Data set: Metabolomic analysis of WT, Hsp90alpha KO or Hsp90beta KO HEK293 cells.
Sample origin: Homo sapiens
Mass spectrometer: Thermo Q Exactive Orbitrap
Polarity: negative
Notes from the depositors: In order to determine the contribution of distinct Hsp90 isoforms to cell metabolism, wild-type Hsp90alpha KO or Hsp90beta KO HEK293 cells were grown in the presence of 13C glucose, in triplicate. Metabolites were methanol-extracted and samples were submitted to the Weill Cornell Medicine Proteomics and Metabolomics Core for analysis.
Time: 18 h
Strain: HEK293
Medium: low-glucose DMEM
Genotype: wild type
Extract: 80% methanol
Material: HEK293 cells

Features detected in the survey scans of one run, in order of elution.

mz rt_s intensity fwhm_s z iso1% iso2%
234.029 734 2.2e5 16 - - -
194.967 734 2.0e5 6 - - -
245.007 734 1.8e5 10 - - -
329.004 734 1.7e5 11 - - -
202.072 734 1.5e5 25 - - -
791.333 734 1.4e5 8 - - -
86.025 734 1.1e5 26 - - -
490.882 734 1.1e5 12 - - -
176.997 734 9.8e4 16 - - -
392.113 734 6.3e4 11 - - -
184.986 734 4.6e4 12 - - -
210.962 735 1.9e5 20 - - -
742.342 735 1.1e5 16 - - -
199.098 735 6.2e4 12 - - -
616.535 735 5.2e4 10 - - -
616.952 735 4.3e4 32 - - -
75.971 735 3.5e4 7 - - -
73.233 736 2.1e5 18 - - -
142.975 736 1.7e5 20 - - -
77.884 736 1.5e5 12 - - -
527.904 736 1.4e5 16 - - -
81.558 736 1.2e5 10 - - -
159.965 736 1.0e5 6 - - -
80.963 736 1.0e5 11 - - -
124.036 736 8.2e4 18 - - -
70.155 736 5.3e4 15 - - -
128.049 736 4.8e4 8 - - -
791.105 736 4.3e4 16 - - -
338.988 738 2.7e5 22 - - -
475.989 738 1.5e5 17 - - -
143.829 738 1.2e5 8 - - -
104.035 738 1.1e5 7 - - -
146.028 738 1.0e5 17 - - -
99.762 738 9.6e4 12 - - -
187.002 738 6.5e4 22 - - -
82.521 738 6.4e4 21 - - -
201.113 738 5.7e4 16 - - -
104.137 738 5.5e4 19 - - -
292.938 739 3.8e5 24 - - -
782.821 739 3.4e5 27 - - -
99.009 739 2.4e5 31 - - -
83.025 739 1.9e5 372 - - -
537.739 739 1.3e5 11 - - -
79.966 739 1.3e5 6 - - -
226.012 739 1.2e5 10 - - -
233.204 739 6.0e4 12 - - -
153.164 739 5.8e4 8 - - -
143.877 739 5.7e4 13 - - -
291.005 740 3.1e5 18 - - -
195.019 740 2.7e5 19 - - -
78.956 740 2.2e5 11 - - -
73.215 740 1.7e5 17 - - -
653.745 740 1.3e5 16 - - -
81.557 740 1.2e5 10 - - -
180.030 740 9.6e4 20 - - -
78.954 740 5.8e4 13 - - -
107.247 740 5.3e4 19 - - -
938.304 740 5.3e4 23 - - -
134.480 740 4.6e4 7 - - -
75.953 740 4.0e4 12 - - -
71.470 740 3.9e4 10 - - -
771.201 740 3.7e4 10 - - -
193.028 741 4.1e5 18 - - -
425.038 741 9.6e4 12 - - -
192.014 741 5.2e4 15 - - -
525.940 741 4.9e4 11 - - -
420.021 742 3.2e5 12 - - -
227.202 742 2.5e5 416 - - -
404.053 742 2.4e5 56 - - -
113.024 742 2.1e5 428 - - -
198.918 742 1.7e5 56 - - -
840.326 742 1.7e5 13 - - -
145.087 742 1.0e5 324 - - -
194.924 742 9.5e4 22 - - -
112.015 744 1.1e5 16 - - -
326.989 744 8.7e4 13 - - -
193.035 744 7.3e4 18 - - -
79.966 744 6.0e4 9 - - -
412.869 744 4.5e4 10 - - -
135.045 745 2.3e5 374 - - -
327.061 745 1.6e5 15 - - -
194.972 745 9.2e4 11 - - -
653.765 745 9.0e4 7 - - -
134.025 745 4.8e4 9 - - -
176.929 746 2.9e5 15 - - -
176.946 746 1.7e5 5 - - -
125.036 746 1.1e5 10 - - -
150.056 746 1.1e5 5 - - -
328.045 746 7.7e4 9 - - -
131.045 746 7.6e4 22 - - -
325.054 746 4.0e4 11 - - -
177.036 746 4.0e4 22 - - -
298.069 746 3.9e4 11 - - -
140.035 747 2.1e5 428 - - -
213.186 747 1.6e5 352 - - -
95.025 747 1.4e5 314 - - -
157.062 747 7.0e4 6 - - -
127.076 747 6.6e4 6 - - -
215.033 747 6.1e4 8 - - -
130.060 749 9.7e4 11 - - -
